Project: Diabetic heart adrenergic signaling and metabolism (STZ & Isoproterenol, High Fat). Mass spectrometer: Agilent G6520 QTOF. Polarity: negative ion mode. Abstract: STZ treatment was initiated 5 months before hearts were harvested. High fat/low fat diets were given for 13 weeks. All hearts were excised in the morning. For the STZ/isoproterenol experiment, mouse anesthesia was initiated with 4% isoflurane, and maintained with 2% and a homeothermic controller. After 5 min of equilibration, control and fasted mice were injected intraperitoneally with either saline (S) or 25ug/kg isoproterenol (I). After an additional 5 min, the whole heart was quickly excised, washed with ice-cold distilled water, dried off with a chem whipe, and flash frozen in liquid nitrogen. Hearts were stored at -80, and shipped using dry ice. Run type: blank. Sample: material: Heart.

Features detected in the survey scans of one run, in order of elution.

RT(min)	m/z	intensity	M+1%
13.07	249.037	9.3e2	-
13.07	475.297	5.3e2	-
13.09	312.906	7.1e2	-
13.09	503.270	6.6e2	-
13.09	156.947	6.1e2	-
13.10	327.023	8.7e2	-
13.10	132.870	5.3e2	-
13.12	176.046	9.7e2	-
13.12	177.040	6.0e2	-
13.14	268.901	5.8e2	-
13.15	391.282	6.1e2	-
13.17	116.967	1.1e3	-
13.17	519.118	6.2e2	-
13.17	168.834	5.7e2	-
13.19	195.811	1.2e3	-
13.19	132.867	6.9e2	-
13.19	470.254	6.0e2	-
13.20	248.974	1.0e3	-
13.20	249.034	1.0e3	-
13.20	673.363	5.4e2	-
13.24	461.275	1.1e3	-
13.24	156.944	5.9e2	-
13.24	275.103	5.4e2	-
13.25	432.264	6.4e2	-
13.25	339.037	6.1e2	-
13.25	192.069	5.2e2	-
13.25	208.069	5.2e2	-
13.27	345.094	1.0e3	-
13.27	195.906	8.7e2	-
13.27	209.936	6.6e2	-
13.27	276.050	6.1e2	-
13.27	268.900	5.4e2	-
13.29	442.134	8.6e2	-
13.30	120.038	8.0e2	-
13.30	473.281	6.4e2	-
13.32	174.955	1.1e3	-
13.32	339.034	6.3e2	-
13.32	416.268	6.2e2	-
13.34	336.900	7.6e2	-
13.34	176.982	6.6e2	-
13.35	325.026	1.3e3	-
13.35	434.292	6.1e2	-
13.40	489.276	9.2e2	-
13.40	274.053	9.0e2	-
13.40	116.929	7.1e2	-
13.40	693.973	5.8e2	-
13.42	501.265	6.6e2	-
13.45	198.957	1.0e3	-
13.45	249.039	9.0e2	-
13.45	188.940	7.3e2	-
13.45	172.831	6.6e2	-
13.45	327.026	6.0e2	-
13.47	283.266	1.3e3	-
13.47	449.291	7.7e2	-
13.47	214.916	7.2e2	-
13.47	217.002	6.5e2	-
13.49	312.911	8.5e2	-
13.49	170.833	8.3e2	-
13.49	263.006	7.2e2	-
13.49	173.956	7.1e2	-
13.49	463.271	6.0e2	-
13.49	503.281	5.7e2	-
13.50	405.160	9.9e2	-
13.50	249.036	6.7e2	-
13.52	199.805	7.6e2	-
13.54	116.965	9.4e2	-
13.54	138.939	6.1e2	-
13.54	391.288	5.5e2	-
13.55	635.214	6.1e2	-
13.55	219.846	6.1e2	-
13.57	156.950	5.6e2	-
13.59	257.924	6.3e2	-
13.59	470.254	5.6e2	-
13.60	461.276	1.1e3	-
13.60	255.822	5.2e2	-
13.62	529.284	5.6e2	-
13.62	259.921	5.2e2	-
13.62	434.299	5.1e2	-
13.64	257.923	6.8e2	-
13.64	432.265	6.6e2	-
13.64	263.009	6.6e2	-
13.64	513.292	5.3e2	-
13.65	214.913	1.2e3	-
13.67	487.285	1.3e3	-
13.70	407.279	1.0e3	-
13.70	249.035	7.7e2	-
13.72	327.021	6.5e2	-
13.73	449.293	7.7e2	-
13.73	274.883	5.8e2	-
13.75	283.264	1.2e3	-
13.75	336.897	7.8e2	-
13.78	160.842	1.2e3	-
13.78	693.970	5.6e2	-
13.78	192.070	5.4e2	-
13.80	463.276	6.3e2	-
13.82	503.273	7.0e2	-
13.82	132.868	6.7e2	-
13.82	673.369	5.5e2	-
13.83	617.349	5.5e2	-
13.85	168.836	7.4e2	-
13.85	470.261	6.5e2	-
13.88	310.903	6.3e2	-
13.88	693.976	5.1e2	-
13.90	197.808	1.3e3	-
13.90	345.091	8.6e2	-
13.92	174.955	9.8e2	-
13.92	364.889	7.3e2	-
13.92	1010.003	7.1e2	-
13.92	132.869	6.8e2	-
13.93	434.291	6.8e2	-
13.93	289.062	5.2e2	-
13.95	268.904	7.8e2	-
13.95	248.971	7.6e2	-
13.95	443.128	7.5e2	-
13.95	219.845	5.3e2	-
13.97	233.042	7.3e2	-
13.98	156.945	7.0e2	-
13.98	404.232	5.2e2	-
13.98	339.036	5.1e2	-
14.00	325.025	1.3e3	-
14.00	162.841	8.1e2	-
14.00	177.035	5.5e2	-
14.02	488.283	8.6e2	-
14.02	405.161	7.8e2	-
14.02	540.055	6.0e2	-
14.02	459.307	5.1e2	-
14.03	310.899	7.2e2	-
14.05	673.368	5.5e2	-
14.07	463.269	8.8e2	-
14.07	263.005	7.7e2	-
14.07	172.832	7.2e2	-
14.07	327.023	5.8e2	-
14.07	517.281	5.3e2	-
14.08	116.960	1.1e3	-
14.08	473.285	7.7e2	-
14.08	515.282	6.2e2	-
14.10	188.940	7.9e2	-
14.12	1010.005	6.1e2	-
14.13	501.267	7.4e2	-
14.13	435.279	6.3e2	-
14.13	444.238	5.6e2	-
14.15	138.941	6.9e2	-
14.15	617.345	5.5e2	-
14.17	173.958	9.2e2	-
14.17	463.281	6.5e2	-
14.18	461.283	1.1e3	-
14.18	287.912	8.8e2	-
14.18	173.960	6.2e2	-
14.20	120.038	6.1e2	-
14.22	603.961	1.1e3	-
14.22	434.298	8.3e2	-
14.22	513.296	6.2e2	-
14.23	475.302	5.8e2	-
14.25	711.937	7.8e2	-
14.25	177.039	5.5e2	-
14.25	249.036	5.2e2	-
14.27	488.279	6.0e2	-
14.28	275.107	6.1e2	-
14.28	141.019	5.5e2	-
14.28	691.975	5.3e2	-
14.30	176.897	1.2e3	-
14.30	138.942	8.9e2	-
14.30	327.026	6.1e2	-
14.32	421.229	1.0e3	-
14.33	473.289	5.6e2	-
14.36	529.287	5.1e2	-
14.38	473.280	6.3e2	-
14.38	156.945	6.1e2	-
14.40	195.907	8.4e2	-
14.40	404.230	6.3e2	-
14.41	503.275	7.5e2	-
14.41	505.274	6.1e2	-
14.43	156.948	7.4e2	-
14.43	390.253	6.7e2	-
14.45	364.891	7.8e2	-
14.45	287.916	7.7e2	-
14.46	247.047	1.0e3	-
14.46	173.957	9.9e2	-
14.46	463.278	8.7e2	-
14.46	312.907	7.8e2	-
14.46	268.900	6.7e2	-
14.46	635.357	6.4e2	-
14.46	209.936	6.0e2	-
14.46	462.270	5.2e2	-
14.50	177.038	5.9e2	-
14.50	219.848	5.8e2	-
14.51	404.236	6.5e2	-
14.51	459.302	6.0e2	-
14.53	249.036	8.9e2	-
14.53	488.287	6.3e2	-
14.55	174.059	7.4e2	-
14.55	475.297	6.9e2	-
14.56	607.385	5.5e2	-
14.58	490.292	5.7e2	-
14.60	174.956	1.2e3	-
14.60	443.133	6.9e2	-
14.60	459.308	6.4e2	-
14.60	491.271	6.0e2	-
14.60	235.923	5.4e2	-
14.61	959.973	1.3e3	-
14.63	673.365	6.5e2	-
14.65	432.260	5.1e2	-
14.66	421.224	7.9e2	-
14.66	120.039	6.4e2	-
14.68	501.269	7.2e2	-
14.68	361.190	5.3e2	-
14.68	141.019	5.2e2	-
14.70	188.940	7.4e2	-
14.70	448.276	5.5e2	-
14.71	156.944	7.6e2	-
14.71	711.943	7.0e2	-
14.71	591.333	5.6e2	-
14.73	219.844	6.3e2	-
14.73	462.276	6.1e2	-
14.76	312.906	9.8e2	-
14.76	138.940	9.1e2	-
14.76	459.307	6.9e2	-
14.76	673.351	6.1e2	-
14.80	287.912	1.1e3	-
14.80	435.281	8.0e2	-
14.80	463.276	8.0e2	-
14.80	211.079	5.6e2	-
14.81	136.889	8.3e2	-
14.81	255.823	5.2e2	-
14.85	170.832	8.4e2	-
14.85	416.269	7.9e2	-
14.85	248.972	7.2e2	-
14.85	174.062	5.9e2	-
14.88	421.228	7.2e2	-
14.90	473.285	8.8e2	-
14.90	418.246	5.3e2	-
14.91	405.155	5.9e2	-
14.91	327.023	5.5e2	-
14.93	268.903	8.2e2	-
14.93	693.974	6.4e2	-
14.95	116.955	1.0e3	-
14.95	404.231	5.6e2	-
14.96	441.134	1.3e3	-
14.98	174.957	1.2e3	-
14.98	390.255	8.8e2	-
14.98	211.083	5.4e2	-
14.99	141.016	6.3e2	-
14.99	432.270	5.5e2	-
15.01	435.280	7.8e2	-
15.03	195.907	1.0e3	-
15.03	434.297	7.9e2	-
15.03	405.158	5.6e2	-
15.04	513.293	5.4e2	-
15.06	503.277	1.0e3	-
15.06	345.090	7.9e2	-
15.06	249.036	5.9e2	-
15.06	270.904	5.6e2	-
15.06	164.980	5.3e2	-
15.06	195.036	5.1e2	-
15.09	327.024	6.0e2	-
15.11	475.301	6.7e2	-
15.11	219.848	5.4e2	-
15.13	170.834	7.6e2	-
15.13	260.921	6.3e2	-
15.14	617.349	6.5e2	-
15.14	443.132	6.1e2	-
15.14	448.275	5.8e2	-
15.16	233.046	1.2e3	-
15.16	174.957	1.1e3	-
15.16	421.226	8.2e2	-
15.16	263.006	8.0e2	-
15.16	195.905	7.2e2	-
15.18	517.284	6.0e2	-
15.19	1010.004	5.5e2	-
15.21	404.231	6.5e2	-
15.21	209.936	5.8e2	-
15.23	515.283	7.3e2	-
15.23	404.235	5.5e2	-
15.24	197.956	5.5e2	-
15.26	503.273	9.8e2	-
15.26	416.272	8.0e2	-
15.28	501.266	7.6e2	-
15.28	274.051	6.3e2	-
15.28	673.361	6.1e2	-
15.29	435.278	9.2e2	-
15.29	473.277	6.9e2	-
15.29	120.038	5.2e2	-
15.31	176.902	8.9e2	-
15.31	364.238	5.4e2	-
15.33	635.357	7.4e2	-
15.33	418.240	6.0e2	-
15.34	174.060	7.7e2	-
15.34	488.281	7.1e2	-
15.34	255.824	6.1e2	-
15.34	275.108	5.4e2	-
15.34	582.366	5.2e2	-
15.36	635.363	7.5e2	-
15.38	293.892	5.3e2	-
15.39	176.898	1.0e3	-
15.39	219.845	7.1e2	-
15.39	211.078	6.2e2	-
15.39	337.900	5.8e2	-
15.41	274.882	1.0e3	-
15.41	195.908	8.2e2	-
15.43	195.906	8.1e2	-
15.43	408.283	7.0e2	-
15.44	248.974	9.9e2	-
15.44	405.161	7.1e2	-
15.46	459.308	7.6e2	-
15.46	273.883	5.7e2	-
15.46	339.036	5.5e2	-
15.48	991.951	7.6e2	-
15.48	289.909	7.2e2	-
15.49	345.087	6.5e2	-
15.49	416.271	6.5e2	-
15.49	311.907	5.8e2	-
15.49	491.275	5.7e2	-
15.49	591.341	5.6e2	-
15.49	673.370	5.4e2	-
15.51	136.891	1.0e3	-
15.51	476.328	6.2e2	-
15.53	116.958	1.1e3	-
15.53	938.998	9.5e2	-
15.53	462.279	6.3e2	-
15.56	327.026	5.9e2	-
15.56	448.279	5.6e2	-
15.58	249.038	8.4e2	-
15.59	515.286	5.6e2	-
15.61	287.912	1.1e3	-
15.61	278.153	5.7e2	-
15.62	473.286	7.7e2	-
15.62	197.955	5.8e2	-
15.62	347.214	5.3e2	-
15.64	248.977	7.7e2	-
15.66	260.920	6.1e2	-
15.66	235.923	6.0e2	-
15.67	581.369	1.3e3	31
15.67	257.926	9.9e2	-
15.67	490.293	5.7e2	-
15.67	691.982	5.1e2	-
15.69	488.285	6.4e2	-
15.71	132.986	7.3e2	-
15.71	270.905	5.4e2	-
15.71	404.231	5.2e2	-
15.72	828.991	1.3e3	-
15.72	421.235	5.9e2	-
15.74	174.955	1.1e3	-
15.74	290.906	5.5e2	-
15.76	293.890	6.6e2	-
15.76	450.306	6.0e2	-
15.76	475.292	5.7e2	-
15.77	390.252	8.2e2	-
15.77	274.054	7.5e2	-
15.77	635.355	6.5e2	-
15.77	361.188	5.8e2	-
15.77	517.277	5.4e2	-
15.79	263.006	1.1e3	-
15.79	255.823	6.4e2	-
15.79	164.981	5.9e2	-
15.81	416.270	7.8e2	-
15.81	138.939	7.4e2	-
15.81	473.281	7.3e2	-
15.82	156.946	8.4e2	-
15.82	209.935	8.0e2	-
15.84	332.860	5.6e2	-
15.84	405.164	5.3e2	-
15.86	434.297	1.0e3	-
15.86	435.283	9.8e2	-
15.86	257.923	8.3e2	-
15.87	306.076	7.3e2	-
15.87	617.349	6.3e2	-
15.87	219.844	6.1e2	-
15.89	366.888	6.8e2	-
15.92	128.036	1.2e3	-
15.92	503.280	9.7e2	-
15.92	404.232	5.2e2	-
15.94	162.839	1.0e3	-
15.94	390.255	9.1e2	-
15.94	259.922	7.6e2	-
15.94	448.271	5.8e2	-
15.96	390.252	1.0e3	-
15.96	421.226	7.4e2	-
15.99	170.835	6.4e2	-
15.99	476.332	5.8e2	-
15.99	423.269	5.6e2	-
15.99	219.844	5.1e2	-
16.01	174.956	1.0e3	-
16.01	501.267	7.4e2	-
16.01	711.948	6.0e2	-
16.01	293.893	5.8e2	-
16.02	297.826	5.6e2	-
16.02	257.820	5.5e2	-
16.04	233.049	8.0e2	-
16.04	462.277	7.0e2	-
16.04	957.241	6.0e2	-
16.04	278.152	5.1e2	-
16.06	366.885	6.2e2	-
16.06	275.221	5.9e2	-
16.07	255.233	1.2e3	-
16.07	711.940	7.7e2	-
16.09	503.276	1.1e3	-
16.09	421.230	8.1e2	-
16.11	116.956	1.1e3	-
16.11	176.899	1.1e3	-
16.11	435.286	9.3e2	-
